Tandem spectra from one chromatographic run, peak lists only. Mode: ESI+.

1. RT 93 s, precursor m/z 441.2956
mz  rel_int [%]
133.0602  1.8
147.0742  2.1
157.0850  1.9
157.1290  2.0
158.0941  3.2
158.9646  2.0
169.1338  2.6
185.1653  2.1
193.0311  1.4
197.1297  1.9
213.0874  1.4
226.9489  3.3
230.1128  19.7
231.1172  1.7
244.1284  2.6
268.0375  1.9
270.1920  2.0
304.1013  2.0
315.1574  11.0
316.1640  1.8
326.1698  1.7
441.2977  100.0

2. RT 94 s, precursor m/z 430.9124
mz  rel_int [%]
107.9648  19.8
129.0961  13.0
146.0583  24.6
149.0219  100.0
150.0261  34.2
157.0801  22.9
162.9828  15.5
169.0779  10.7
170.0039  11.0
183.0105  11.9
188.0694  14.7
189.0728  11.6
195.0773  12.7
229.1223  10.7
230.9068  13.8
254.8613  11.0
264.0541  11.3
274.1421  11.0
329.0750  13.6
334.0618  10.7
353.0583  13.6
357.8157  17.2

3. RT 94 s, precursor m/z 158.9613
mz  rel_int [%]
95.0317  6.3
95.0480  15.7
98.9528  6.1
100.1089  7.7
103.0539  17.2
115.0532  36.2
117.0615  10.3
118.9369  7.5
120.0532  7.5
129.0542  21.5
130.0389  6.7
130.0638  100.0
131.0663  11.1
132.0815  14.2
140.0474  7.7
141.0567  7.5
142.0591  7.1
144.0416  8.2
144.0801  20.7
146.0947  11.5
155.0553  6.5
155.0815  7.3

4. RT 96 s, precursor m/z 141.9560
mz  rel_int [%]
95.0457  5.7
97.0506  9.3
98.9857  8.5
101.0356  27.6
103.0555  7.1
105.0425  8.2
111.0680  7.1
112.0194  21.0
112.0851  21.0
113.0264  11.5
114.0435  9.6
115.0530  100.0
116.0593  18.0
117.0584  49.2
117.9617  8.2
118.0700  7.4
123.1250  9.6
127.1334  13.9
128.0473  9.3
129.9365  8.2
130.0706  7.4
138.0627  11.7

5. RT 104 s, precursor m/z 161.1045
mz  rel_int [%]
103.0523  7.4
115.0528  36.5
116.0575  8.5
117.0566  27.3
117.0682  23.4
118.0649  3.4
127.0526  9.6
128.0486  7.1
129.0545  4.0
130.0632  13.5
142.0642  5.6
143.0720  43.9
144.0793  100.0
145.0836  8.1
155.0596  12.0

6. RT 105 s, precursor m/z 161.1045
mz  rel_int [%]
103.0529  5.9
115.0526  32.3
116.0583  5.0
117.0570  21.4
117.0681  29.6
118.0636  4.0
127.0528  6.0
128.0478  6.4
130.0636  7.0
142.0634  5.9
143.0720  39.4
144.0793  100.0
145.0828  12.3
155.0593  10.0

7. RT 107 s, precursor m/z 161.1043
mz  rel_int [%]
103.0531  4.2
115.0526  30.8
116.0562  4.0
117.0565  19.2
117.0679  27.3
127.0532  6.0
128.0479  5.4
130.0633  3.8
142.0636  5.8
143.0720  35.6
144.0795  100.0
145.0827  12.1
155.0591  10.5

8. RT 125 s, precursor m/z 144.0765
mz  rel_int [%]
102.0444  3.3
103.0525  6.4
115.0527  93.1
116.0577  14.9
117.0563  56.2
117.0667  41.6
118.0620  5.6
127.0528  13.8
128.0484  11.9
129.0533  3.4
142.0638  14.5
144.0793  100.0

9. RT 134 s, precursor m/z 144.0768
mz  rel_int [%]
102.0444  4.0
103.0520  6.2
115.0527  100.0
116.0581  15.2
117.0562  65.0
117.0666  44.5
118.0613  6.4
126.0449  3.1
127.0530  11.0
128.0488  11.4
129.0554  4.7
142.0639  16.3
144.0792  87.9

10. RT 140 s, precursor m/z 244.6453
mz  rel_int [%]
95.0828  6.4
98.0576  19.9
101.1061  3.4
103.0523  21.7
105.0678  4.2
106.0719  5.7
120.0785  100.0
121.0818  6.3
129.1008  20.6
130.0642  3.5
130.0852  14.4
131.0881  4.2
136.0703  3.4
144.0813  6.7
147.1107  14.8
153.0678  3.4
154.0733  19.9
203.1137  3.4
209.1317  4.3
212.0824  5.2
217.1324  8.5
228.0986  3.9

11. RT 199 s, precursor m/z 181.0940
mz  rel_int [%]
97.9670  25.9
98.9343  4.5
101.9466  5.3
112.1109  7.0
114.0912  4.3
115.0517  7.8
116.9695  4.6
117.0578  8.3
118.9382  5.3
122.0226  14.2
125.0701  100.0
126.0717  5.5
128.0594  4.1
128.9404  5.9
132.0439  4.9
132.0791  8.8
136.0394  6.2
140.0328  6.8
142.0622  4.8
153.1016  8.5
154.1066  5.0
181.0970  89.9

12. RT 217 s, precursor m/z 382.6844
mz  rel_int [%]
102.0532  23.4
129.1012  14.4
130.0852  5.5
147.1119  14.9
167.0813  46.0
178.0496  10.0
185.0913  16.6
195.0756  20.2
196.0601  28.7
213.0859  6.1
217.1329  24.5
226.1543  10.9
244.1650  100.0
245.1682  13.6
259.0745  29.4
277.0853  8.5
341.6819  25.2
342.1831  8.6
350.6857  8.2
351.1866  5.2
373.6828  5.6
382.6860  13.6

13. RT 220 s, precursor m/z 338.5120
mz  rel_int [%]
110.0696  19.6
129.1003  8.8
130.0483  11.9
136.0762  6.2
143.1168  68.0
144.1205  7.1
147.0762  14.6
147.1105  6.9
171.1130  20.6
217.1322  6.6
226.1275  9.1
227.1026  6.7
233.1288  23.4
240.1248  6.6
244.1286  100.0
244.1644  25.4
245.1316  15.0
245.1676  5.5
261.1234  10.3
268.1630  4.4
274.1538  8.6
312.1519  5.9

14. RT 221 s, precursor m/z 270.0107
mz  rel_int [%]
124.0222  3.0
125.0157  3.9
131.9923  48.8
133.9884  4.5
156.9882  5.5
183.9869  3.1
184.9834  8.9
185.9912  100.0
186.9945  6.3
187.9871  8.0
191.0266  3.7
192.0353  9.8
193.0412  3.1
196.9851  5.1
198.0026  3.8
225.0152  50.0
226.0169  6.1
253.0098  45.3
254.0126  5.5
267.1962  3.6

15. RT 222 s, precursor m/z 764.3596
mz  rel_int [%]
102.0529  16.6
136.0751  16.2
138.0515  17.0
196.0603  42.3
217.1352  23.8
226.1565  46.8
234.1081  25.3
244.1643  42.3
253.0079  63.0
254.0122  20.4
259.0729  17.7
411.1658  21.9
462.3031  17.7
496.1707  16.2
521.1864  23.0
521.2101  20.0
535.2783  16.6
587.8415  17.7
593.9429  42.3
670.2791  18.9
700.3574  21.9
764.3650  100.0

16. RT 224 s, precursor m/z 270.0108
mz  rel_int [%]
124.0202  3.3
125.0154  4.3
129.9768  4.5
131.9921  65.6
132.9935  3.4
133.9880  5.6
156.9886  4.2
170.9807  7.1
184.9834  10.1
185.9915  100.0
186.9949  5.3
187.9869  9.9
192.0348  15.1
196.9828  4.6
198.0044  4.4
210.9986  4.3
225.0146  41.7
226.0180  6.9
227.0119  4.5
253.0103  48.5
254.0110  6.2
270.0133  3.6

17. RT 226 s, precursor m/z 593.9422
mz  rel_int [%]
129.1001  21.9
183.1487  18.2
217.1183  20.3
241.9265  27.4
253.0102  100.0
254.0119  16.3
293.0022  27.2
295.9353  22.9
296.9449  24.3
297.9519  37.1
307.9362  23.6
314.1703  17.6
323.9291  22.2
324.9392  35.4
325.9471  73.0
337.2221  17.1
340.9323  24.0
343.9585  17.6
365.2192  34.7
509.9234  64.4
510.9272  16.3
593.9434  66.4

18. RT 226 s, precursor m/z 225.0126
mz  rel_int [%]
102.0531  70.4
103.0520  18.0
105.0429  25.9
105.0667  33.1
114.9660  15.6
119.0479  19.6
121.0630  20.8
128.0622  24.2
129.0681  100.0
130.0646  15.6
131.9909  78.0
132.0798  43.5
133.0629  64.7
150.0900  51.5
154.0639  48.3
155.0600  16.2
164.0426  22.0
165.0547  29.5
174.0929  16.0
179.0628  15.2
181.0754  37.1
199.0852  33.7

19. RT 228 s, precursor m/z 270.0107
mz  rel_int [%]
98.0041  5.7
107.0590  4.7
124.0198  4.5
129.9755  3.5
131.9924  52.6
133.9890  4.8
156.9874  7.1
168.9901  4.1
170.9805  11.2
184.9831  9.1
185.9914  100.0
186.9946  8.0
187.9880  8.1
192.0350  13.2
196.9861  4.0
210.9991  3.8
225.0148  53.2
226.0171  6.4
227.0116  5.2
252.0018  7.3
253.0097  40.4
254.0119  6.4

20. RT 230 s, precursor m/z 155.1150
mz  rel_int [%]
97.0375  16.6
98.0931  19.2
100.0116  16.6
103.0524  29.5
104.0467  14.0
105.0436  21.2
110.9530  17.6
111.0486  23.3
111.9638  15.5
112.0603  46.6
113.0707  15.0
119.0574  21.2
128.0455  11.4
128.9500  20.2
130.0627  100.0
132.0677  15.5
135.9799  22.8
137.0687  14.0
143.0606  22.3
144.0804  11.9
145.9432  15.5
152.0004  13.0

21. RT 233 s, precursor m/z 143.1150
mz  rel_int [%]
99.0214  17.8
100.9286  9.8
101.0370  17.8
102.0465  15.7
103.0518  21.9
104.0461  23.0
104.0581  11.2
107.0709  17.8
108.9493  16.7
115.0533  89.6
117.0567  100.0
117.0666  84.3
118.0685  16.0
118.9427  10.5
126.9405  14.6
127.9604  10.8
128.0473  75.6
129.0432  31.3
129.0561  25.8
130.0429  16.4
131.0465  14.3
136.9554  19.9

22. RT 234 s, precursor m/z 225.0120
mz  rel_int [%]
103.0539  3.1
119.0479  3.2
121.0626  3.2
153.0573  4.7
154.0638  47.4
155.0639  3.9
181.0757  100.0
182.0802  10.2
199.0861  20.7
209.0687  4.6

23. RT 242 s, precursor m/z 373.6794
mz  rel_int [%]
120.0797  6.8
129.1008  18.6
130.0844  6.1
139.0848  5.8
147.1116  19.5
167.0813  56.3
168.0837  6.2
176.0377  6.0
178.0498  7.5
195.0760  46.2
211.1433  7.5
217.1336  27.4
218.1371  7.0
226.1546  8.9
231.0788  5.9
244.1655  100.0
245.1277  6.0
245.1690  10.1
259.0742  26.8
341.6819  27.8
342.1816  10.4
356.1261  4.9

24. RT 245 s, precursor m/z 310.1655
mz  rel_int [%]
104.0511  100.0
110.0686  6.0
120.0793  24.2
129.1006  19.2
130.0484  18.8
130.0842  9.4
147.0751  5.7
147.1115  25.8
181.0763  8.9
199.1159  8.6
206.0990  7.7
217.1335  27.1
226.1550  10.0
244.1277  7.6
244.1655  90.8
245.1277  16.5
245.1501  12.9
245.1681  16.8
251.1215  27.2
279.1166  24.5
286.1653  6.7
308.1021  14.1

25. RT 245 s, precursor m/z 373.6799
mz  rel_int [%]
120.0801  4.2
129.1009  11.6
130.0855  7.7
139.0859  5.9
147.1114  24.7
148.0421  6.2
167.0816  58.1
168.0843  6.6
178.0494  10.1
195.0759  46.2
196.0811  5.8
217.1337  27.9
218.1370  4.1
226.1543  10.2
231.0803  4.7
244.1653  100.0
245.1283  7.3
245.1690  10.0
259.0748  32.1
264.1343  7.4
341.6811  29.4
342.1831  12.2

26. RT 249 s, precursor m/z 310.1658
mz  rel_int [%]
101.1054  4.0
104.0511  100.0
105.0537  4.8
106.0473  4.0
120.0793  14.8
129.1011  22.8
130.0484  6.1
130.0844  11.8
147.1118  26.7
217.1334  29.8
218.1364  4.6
226.1543  12.4
244.1292  4.3
244.1652  99.2
245.1280  13.4
245.1676  12.0
251.1207  10.3
279.1160  4.7
286.1660  6.2
300.1701  5.0

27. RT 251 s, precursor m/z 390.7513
mz  rel_int [%]
101.1058  4.2
129.1012  13.6
130.0490  8.7
147.0754  32.8
169.1334  5.5
181.1333  7.7
183.1487  6.1
197.1283  3.5
197.1644  10.2
200.1755  3.2
211.1442  10.1
227.1024  11.3
228.1699  3.8
244.1289  100.0
245.1318  12.5
310.2127  4.5
323.2443  3.8
341.2548  15.4
342.2549  3.1

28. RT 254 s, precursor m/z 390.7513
mz  rel_int [%]
115.0849  3.3
129.1011  8.6
130.0487  6.7
147.0753  30.7
169.1333  5.3
181.1334  6.3
183.1489  8.3
197.1288  4.7
197.1645  6.4
211.1437  5.4
227.1019  11.0
244.1286  100.0
245.1319  11.5
310.2129  3.7
313.2599  3.0
323.2440  3.9
341.2541  14.0

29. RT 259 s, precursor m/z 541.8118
mz  rel_int [%]
116.0688  26.0
129.1004  3.6
147.0754  10.4
197.1278  3.5
216.0964  4.3
217.1170  5.2
227.1022  10.5
244.1289  100.0
245.1310  11.2
247.1120  5.6
314.1692  5.3
329.1819  24.2
330.1842  4.4
344.1637  34.7
345.1659  9.5
379.6882  3.3
393.6822  5.7
524.3053  3.4
530.2940  4.4
538.9409  8.5
539.2724  6.5
541.8130  19.1

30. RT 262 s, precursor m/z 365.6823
mz  rel_int [%]
104.0500  23.8
110.0694  100.0
116.0699  30.6
120.0786  24.8
129.1008  44.9
130.0497  20.1
136.0757  20.6
167.0824  54.3
169.1334  24.8
185.1631  36.5
197.1299  22.9
199.1077  46.9
217.1329  34.9
223.1558  63.0
226.1194  23.1
226.1561  24.1
244.1302  17.6
244.1661  61.6
251.1488  53.4
263.1071  48.2
330.1971  29.3
331.1621  20.9

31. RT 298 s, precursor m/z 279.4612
mz  rel_int [%]
95.0843  4.6
97.0627  4.8
101.1052  10.7
107.0834  7.2
129.1011  100.0
130.1030  8.2
135.1159  6.3
144.1003  10.2
149.0974  6.5
161.1285  13.6
200.1394  11.7
220.0872  11.5
222.1605  5.3
228.1326  5.7
240.1684  7.6
257.1969  18.7
262.1950  5.6
272.1955  4.9
274.9598  11.8

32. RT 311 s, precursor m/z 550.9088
mz  rel_int [%]
129.1008  7.0
147.1113  2.8
200.1392  7.9
215.1383  2.8
228.1344  5.4
229.1543  6.0
325.1870  2.9
326.2071  61.8
327.2103  9.9
360.1914  3.1
367.9442  2.4
394.2976  2.0
437.7369  5.3
438.2385  2.1
541.9053  7.2
542.4081  4.1
542.9062  1.9
550.9103  100.0

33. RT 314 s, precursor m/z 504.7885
mz  rel_int [%]
116.0687  4.9
133.0598  3.8
213.0864  8.2
226.1189  5.3
229.0972  3.1
229.1542  6.3
230.1133  100.0
231.1160  11.4
339.2030  3.2
438.2696  3.0
468.2450  4.3
504.7902  3.5

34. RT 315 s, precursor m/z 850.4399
mz  rel_int [%]
132.0800  8.9
201.1390  38.6
229.1334  30.8
229.1543  12.2
230.1133  37.8
244.1282  20.0
245.1290  8.9
257.1280  76.9
258.1309  10.3
341.1838  18.4
349.2220  12.2
377.2182  10.1
383.2286  16.6
411.2014  31.9
428.2144  9.3
440.2516  13.8
593.3442  21.1
594.3413  9.5
621.3385  45.1
622.3412  14.9
627.3492  17.8
850.4457  100.0

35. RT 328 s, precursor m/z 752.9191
mz  rel_int [%]
215.1387  100.0
216.1415  11.8
226.1184  9.6
229.1544  10.3
316.1866  14.5
326.2078  4.8
340.1617  18.2
344.1819  5.0
425.2504  6.2
453.2453  22.6
522.2675  6.5
530.2988  10.0
540.2783  6.1
545.2932  7.8
625.3656  4.9
635.3506  16.0
636.3406  9.2
638.3508  14.9
639.3545  5.0
653.3614  79.1
654.3650  29.0
752.9246  5.6

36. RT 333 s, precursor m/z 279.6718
mz  rel_int [%]
95.0836  8.3
97.0994  4.4
101.1055  7.3
107.0840  3.1
129.1009  100.0
130.0848  8.6
130.1042  5.9
147.1117  8.2
205.1333  3.4
222.1591  4.0
257.1969  16.6
275.2072  7.9

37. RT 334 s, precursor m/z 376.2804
mz  rel_int [%]
116.0689  3.8
129.1010  25.0
130.0856  3.0
147.1118  3.8
229.1535  3.3
257.1971  7.3
292.2118  5.6
360.2750  5.2
366.2774  19.6
366.9451  9.4
367.2770  3.2
370.2778  13.0
370.9426  5.1
372.2809  95.9
372.9491  46.5
373.2846  10.0
376.2812  100.0

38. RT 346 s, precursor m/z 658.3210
mz  rel_int [%]
116.0692  81.7
120.0790  7.8
155.0800  7.4
183.1483  12.8
211.1431  18.9
215.1393  6.8
217.1333  16.5
227.1026  23.7
229.1544  18.7
230.1130  17.4
244.1280  14.0
245.1176  9.7
263.1394  14.6
326.2080  13.0
341.1821  22.2
360.1927  100.0
361.1953  18.0
428.2150  7.5
487.1998  9.2
537.2874  7.4
600.7930  9.8
658.3182  7.5

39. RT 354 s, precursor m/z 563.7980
mz  rel_int [%]
116.0689  8.9
129.1027  4.0
133.0596  4.9
183.1492  7.6
213.0867  5.8
213.1243  6.8
215.1385  4.4
217.1336  4.2
229.1538  7.5
230.1130  100.0
231.1152  7.0
244.1296  9.0
245.1258  4.1
261.1593  14.8
289.1542  14.7
337.2218  8.8
341.1829  4.1
365.2171  14.9
399.2047  5.5
533.2754  5.5
560.3221  8.3
560.8222  6.2

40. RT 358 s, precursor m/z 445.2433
mz  rel_int [%]
127.0850  5.5
136.0744  95.4
137.0776  7.5
155.0803  19.3
217.1332  27.2
229.1543  98.5
230.1571  11.6
235.1436  100.0
236.1471  13.2
245.1282  34.5
246.1311  4.8
263.1388  44.9
264.1425  7.2
286.1761  25.9
287.1790  4.4
314.1788  11.2
360.1918  9.0
379.6978  5.7
383.2285  83.6
384.2313  16.2
399.2021  43.5
400.2051  8.8

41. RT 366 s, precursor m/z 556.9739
mz  rel_int [%]
116.0690  15.0
136.0760  6.3
170.0807  6.8
228.1340  5.3
229.1545  100.0
230.1135  6.8
230.1574  8.3
244.1288  12.3
292.1282  10.7
326.2079  6.9
341.1812  11.3
360.1921  11.7
383.2295  7.7
394.2018  6.0
421.1724  10.3
441.7623  13.9
442.2631  6.1
470.2759  9.5
510.7950  7.1
546.3243  5.4
554.3907  8.9
556.9772  28.9

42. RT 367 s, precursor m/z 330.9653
mz  rel_int [%]
116.0697  35.2
120.0794  100.0
126.0542  20.4
128.0699  14.6
128.1046  15.4
129.1009  76.6
132.1006  53.9
144.0800  26.7
167.1193  18.6
171.1484  32.1
183.1308  47.9
197.1288  18.8
199.1443  27.1
202.9614  16.8
217.1322  16.5
245.1296  25.0
257.1964  14.8
271.9551  11.7
279.1714  13.3
296.1958  17.7
314.1889  13.4
326.9722  17.1

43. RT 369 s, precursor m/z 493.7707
mz  rel_int [%]
116.0693  100.0
117.0723  6.8
120.0798  10.6
128.0695  8.8
129.1015  9.9
136.0744  20.8
155.0810  7.4
183.1487  23.1
211.1437  6.5
217.1330  11.5
229.1545  16.3
235.1447  6.8
245.1277  9.3
260.1822  7.4
263.1387  8.4
304.2127  9.6
316.2237  24.2
316.7258  10.6
330.2204  18.6
337.2237  12.3
365.2179  8.8
399.2023  9.4

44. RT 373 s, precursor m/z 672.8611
mz  rel_int [%]
229.1548  5.9
230.1138  3.7
244.1292  5.3
245.1131  4.4
326.2077  6.1
341.1832  8.8
342.1798  4.1
360.1931  4.2
376.2222  4.6
473.2758  100.0
474.2788  28.7
475.2816  6.8
672.8619  3.2

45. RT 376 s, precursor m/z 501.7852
mz  rel_int [%]
116.0686  8.6
120.0793  6.1
136.0741  23.7
155.0803  12.1
183.1482  6.0
185.1645  49.7
213.1590  45.3
217.1325  9.9
229.1544  100.0
230.1577  12.6
244.1295  11.9
245.1285  17.6
261.1228  5.7
286.1755  17.7
376.2234  14.7
383.2284  59.7
384.2299  12.4
395.7098  8.9
399.2028  19.4
408.1926  9.4
473.2767  6.4
501.7874  17.0

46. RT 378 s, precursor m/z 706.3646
mz  rel_int [%]
116.0681  11.6
183.1497  10.4
211.1431  8.5
212.1053  8.0
215.1375  10.3
227.1022  12.4
229.1176  8.4
229.1533  23.2
230.1135  100.0
244.1307  17.4
245.1148  11.3
326.2091  10.2
337.2210  8.2
341.1811  39.5
344.1812  26.7
383.2303  15.8
411.2243  26.7
440.2492  9.5
574.2834  9.6
588.3026  7.9
609.3395  9.5
659.3360  16.6

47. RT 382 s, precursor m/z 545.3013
mz  rel_int [%]
116.0695  17.3
136.0744  14.0
173.1283  42.7
183.1481  13.1
201.1231  63.0
202.1264  10.2
215.1397  10.1
229.1543  100.0
230.1131  88.1
230.1581  11.6
245.1283  18.2
253.0095  36.3
286.1755  16.6
300.1912  71.1
326.2065  17.7
337.2232  12.4
365.2180  10.9
383.2291  99.7
384.2313  21.3
399.2041  16.8
463.2551  25.7
545.3071  15.1

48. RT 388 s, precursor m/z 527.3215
mz  rel_int [%]
116.0688  6.4
120.0794  4.1
124.1103  11.1
129.1012  6.0
130.0645  4.1
170.0809  3.5
183.1494  3.8
227.1177  49.0
228.1202  4.4
229.1544  25.0
244.1290  3.7
255.1122  100.0
256.1161  14.1
271.1800  11.5
283.1068  45.8
284.1105  6.5
380.1587  8.7
527.3217  8.2

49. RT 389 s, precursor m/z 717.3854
mz  rel_int [%]
116.0689  7.6
169.1332  6.5
229.1539  9.9
230.1129  18.2
244.1289  21.7
245.1131  100.0
246.1146  11.1
281.2233  9.4
344.1834  7.6
381.2121  8.3
409.2073  22.1
410.2122  7.5
440.2519  5.9
455.2651  6.4
477.3401  7.2
480.2803  6.6
508.2772  36.9
509.2782  10.9
583.3246  34.5
584.3260  9.5
607.3442  24.5
608.3475  9.3

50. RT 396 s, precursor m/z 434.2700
mz  rel_int [%]
116.0685  12.6
120.0793  22.7
129.1005  17.5
132.1010  42.7
133.1033  9.2
169.1331  9.6
182.1919  9.7
184.1375  8.1
197.1292  26.5
229.1555  10.7
247.1651  30.1
279.1693  13.3
281.1942  8.2
295.1888  79.7
295.6880  27.2
296.1962  62.8
297.2007  10.3
342.1799  10.6
367.2708  10.3
393.2504  10.0
395.2648  100.0
396.2668  14.5

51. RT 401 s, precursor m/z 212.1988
mz  rel_int [%]
96.0786  25.6
98.0585  100.0
99.0646  34.6
108.0915  21.3
115.0519  60.6
117.0546  22.8
119.0584  37.5
122.0290  20.8
135.0717  21.3
138.1283  26.1
140.0448  31.3
142.0627  24.2
143.0611  29.9
151.0372  28.9
153.0671  26.5
182.0849  38.4
183.0915  21.8
183.1579  34.1
193.0764  22.8
194.1907  25.6
210.1019  69.2
212.2001  48.8

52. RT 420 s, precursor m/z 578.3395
mz  rel_int [%]
116.0680  41.3
120.0813  25.1
128.0702  21.4
129.1009  54.7
132.1003  18.1
144.0793  17.3
155.1174  22.4
169.1326  30.2
183.1494  33.3
197.1277  24.5
200.1389  100.0
217.1321  33.7
228.1340  22.8
229.1532  33.4
230.1128  20.9
239.2126  20.7
245.1283  22.0
253.0105  21.7
291.1481  27.4
342.1797  18.9
473.2750  58.9
474.2772  20.7

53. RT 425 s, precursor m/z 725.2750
mz  rel_int [%]
170.0821  4.7
217.1324  4.5
225.0141  6.7
229.1545  63.6
230.1570  7.7
245.1291  6.6
253.0097  100.0
254.0127  6.7
255.0062  9.4
376.2208  4.4
473.2751  26.9
474.2779  7.1

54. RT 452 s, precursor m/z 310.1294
mz  rel_int [%]
105.0686  29.7
121.0987  27.6
128.1054  58.9
129.1004  100.0
135.1148  25.4
151.1495  33.0
170.0847  28.1
190.0334  30.3
208.2092  39.5
216.1336  32.4
223.1429  40.0
242.0161  31.3
257.1181  35.1
258.1185  35.7
267.1301  30.3
268.0760  27.6
275.2055  41.6
287.1305  30.8
296.0610  36.2
302.2581  26.5
302.7505  58.9
303.2542  26.5

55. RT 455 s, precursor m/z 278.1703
mz  rel_int [%]
96.0788  16.8
99.0656  35.3
105.0320  18.8
105.0679  63.2
115.0525  33.2
116.0565  16.2
125.0971  20.9
143.0869  18.8
152.0679  23.5
191.0850  66.5
192.0930  100.0
193.1005  15.6
194.1910  27.3
201.0448  37.1
203.0849  30.6
205.0987  23.8
219.0821  15.9
220.0882  48.2
221.0934  26.2
256.2108  20.0
274.2163  51.8
278.1722  17.4

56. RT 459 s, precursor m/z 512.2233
mz  rel_int [%]
96.0790  100.0
97.0824  6.4
195.0586  3.1
208.2055  42.5
209.2131  77.8
210.2163  10.8
223.0530  12.1
430.2520  5.1

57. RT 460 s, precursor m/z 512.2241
mz  rel_int [%]
96.0789  100.0
97.0821  6.1
208.2056  39.5
209.2133  92.3
210.2169  12.7
223.0531  14.8
430.2528  7.1

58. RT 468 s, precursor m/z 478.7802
mz  rel_int [%]
104.0510  22.0
120.0791  50.3
129.1019  44.9
131.0875  23.7
147.1114  28.4
194.1884  30.3
210.2210  33.2
226.1569  18.7
230.1135  38.0
244.1661  75.1
274.2171  43.2
292.2261  53.7
310.2370  100.0
311.2365  20.4
320.2214  49.1
321.2274  25.8
338.2305  47.9
376.1689  19.2
451.2593  20.0
469.7725  70.4
470.2774  35.0
478.7815  86.0

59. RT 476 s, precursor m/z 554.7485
mz  rel_int [%]
102.0659  3.8
129.1001  3.8
130.0636  13.2
132.0780  4.3
133.0852  6.8
136.0744  100.0
137.0772  11.2
159.0913  82.9
160.0945  8.6
177.1117  7.2
187.0861  7.1
191.0803  5.0
247.1443  6.4
270.1580  3.4
299.1398  3.9
322.1545  12.0
350.1497  17.8
433.2224  4.6
459.2200  3.8
473.2169  5.9
513.2148  7.2
554.7501  6.6

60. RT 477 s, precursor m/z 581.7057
mz  rel_int [%]
101.0588  26.5
102.0658  65.3
109.0737  24.4
116.0685  27.6
124.0785  29.2
128.0681  18.0
129.0932  17.1
130.0642  56.8
131.0698  29.4
131.0862  34.2
133.0848  100.0
136.0756  28.8
146.0918  19.4
147.1005  35.1
153.1011  23.6
173.0984  17.7
175.1130  21.3
177.1125  34.4
236.8103  17.3
341.7027  18.0
457.9300  15.0
581.7122  61.8

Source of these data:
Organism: Xenorhabdus
Mass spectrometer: impact
Preparation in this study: Bacterial culture extracts analysed by UPLC-HRMS on a Bruker impact QTOF instrument.
Study: Xenorhabdus Photorhabdus GoetheUni
Keywords: Xenorhabdus, Photorhabus
